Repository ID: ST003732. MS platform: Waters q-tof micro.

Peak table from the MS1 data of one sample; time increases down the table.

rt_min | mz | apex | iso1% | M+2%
2.05 | 971.563 | 1.4e3 | - | -
2.05 | 972.571 | 1.5e3 | - | -
2.07 | 464.383 | 1.8e3 | 27 | -
2.10 | 284.295 | 1.6e3 | - | -
2.12 | 310.310 | 8.6e3 | 25 | -
2.13 | 310.312 | 8.0e3 | 27 | -
2.17 | 637.477 | 1.3e3 | - | -
2.20 | 319.300 | 2.4e3 | 24 | -
2.21 | 336.326 | 2.7e3 | 26 | -
2.21 | 436.342 | 8.0e3 | - | -
2.21 | 279.160 | 7.3e3 | - | -
2.22 | 437.343 | 2.4e3 | 15 | -
2.23 | 71.086 | 1.3e3 | - | -
2.23 | 667.370 | 1.9e3 | - | -
2.23 | 367.336 | 1.4e3 | 34 | -
2.24 | 621.310 | 9.6e3 | 35 | 6
2.24 | 638.334 | 1.8e3 | - | -
2.24 | 680.363 | 1.5e3 | - | -
2.24 | 644.296 | 1.3e3 | - | -
2.24 | 666.365 | 4.7e3 | - | -
2.25 | 659.267 | 4.4e3 | 35 | -
2.25 | 679.361 | 2.7e3 | - | -
2.25 | 643.293 | 3.2e3 | - | -
2.28 | 536.407 | 2.8e3 | 35 | -
2.28 | 393.297 | 5.1e3 | 22 | -
2.29 | 409.272 | 2.0e3 | - | -
2.29 | 371.317 | 1.9e3 | - | -
2.29 | 129.054 | 1.7e3 | - | -
2.30 | 1027.591 | 2.0e3 | 57 | -
2.31 | 1028.597 | 1.5e3 | - | -
2.34 | 623.450 | 1.4e3 | - | -
2.34 | 822.560 | 1.4e3 | 61 | 28
2.34 | 623.440 | 1.3e3 | - | -
2.35 | 622.443 | 4.4e3 | - | -
2.36 | 746.535 | 1.9e3 | - | -
2.38 | 648.459 | 2.9e3 | - | -
2.39 | 102.128 | 3.0e3 | - | -
2.39 | 298.310 | 2.3e3 | 19 | -
2.39 | 649.464 | 1.4e3 | - | -
2.41 | 722.535 | 4.9e3 | - | -
2.42 | 494.358 | 2.8e3 | - | -
2.42 | 723.538 | 2.1e3 | - | -
2.45 | 935.644 | 2.2e3 | 33 | -
2.46 | 934.642 | 3.6e3 | - | -
2.47 | 748.550 | 1.0e4 | 54 | -
2.47 | 939.595 | 1.7e3 | - | -
2.49 | 799.571 | 2.1e3 | 47 | -
2.50 | 747.542 | 1.4e3 | - | -
2.50 | 798.564 | 4.1e3 | - | -
2.51 | 746.531 | 1.9e3 | 44 | -
2.51 | 504.359 | 2.5e3 | 37 | -
2.51 | 459.304 | 2.5e3 | 34 | -
2.52 | 772.546 | 1.7e3 | 45 | -
2.52 | 329.244 | 1.9e3 | 31 | -
2.53 | 770.531 | 1.8e3 | 48 | -
2.53 | 484.436 | 7.6e3 | 30 | -
2.53 | 734.539 | 3.4e3 | - | -
2.54 | 734.529 | 2.6e3 | - | -
2.54 | 774.553 | 1.6e3 | - | -
2.54 | 749.550 | 2.7e3 | 28 | -
2.59 | 774.564 | 4.4e3 | 51 | 22
2.63 | 822.482 | 8.7e3 | 46 | 21
2.68 | 749.552 | 2.0e3 | - | -
2.70 | 750.572 | 2.0e3 | - | -
2.70 | 441.296 | 1.6e3 | 30 | -
2.70 | 736.548 | 3.5e3 | 37 | -
2.71 | 383.402 | 1.4e3 | - | -
2.71 | 304.307 | 3.0e3 | - | -
2.71 | 268.263 | 2.6e3 | - | -
2.71 | 212.201 | 2.1e3 | 18 | -
2.71 | 170.154 | 1.4e3 | - | -
2.71 | 775.565 | 1.3e3 | - | -
2.72 | 240.232 | 2.6e3 | - | -
2.72 | 282.279 | 2.1e3 | - | -
2.72 | 312.327 | 1.5e3 | 34 | -
2.72 | 697.649 | 1.4e3 | 32 | -
2.72 | 226.216 | 2.6e3 | 17 | -
2.72 | 156.138 | 1.8e3 | - | -
2.73 | 303.305 | 9.7e3 | - | -
2.73 | 254.248 | 2.6e3 | - | -
2.73 | 184.169 | 1.8e3 | 23 | -
2.73 | 750.562 | 2.7e3 | 35 | -
2.73 | 198.185 | 2.1e3 | 12 | -
2.73 | 383.396 | 2.0e3 | 33 | -
2.75 | 456.441 | 3.7e3 | 32 | -
2.75 | 800.589 | 1.4e3 | 46 | -
2.76 | 762.567 | 3.9e3 | - | -
2.77 | 763.567 | 1.7e3 | - | -
2.77 | 749.543 | 1.5e3 | - | -
2.80 | 777.582 | 1.6e3 | - | -
2.82 | 493.326 | 1.3e3 | - | -
2.82 | 441.298 | 1.3e3 | - | -
2.82 | 438.506 | 1.7e3 | 30 | -
2.82 | 775.567 | 1.3e3 | - | -
2.83 | 748.550 | 8.3e3 | 41 | -
2.85 | 750.563 | 5.0e3 | 49 | 13
2.85 | 798.565 | 1.7e3 | - | -
2.86 | 802.590 | 1.7e3 | 48 | 32
2.87 | 647.508 | 2.3e3 | 40 | -
2.89 | 722.533 | 2.9e3 | 41 | -
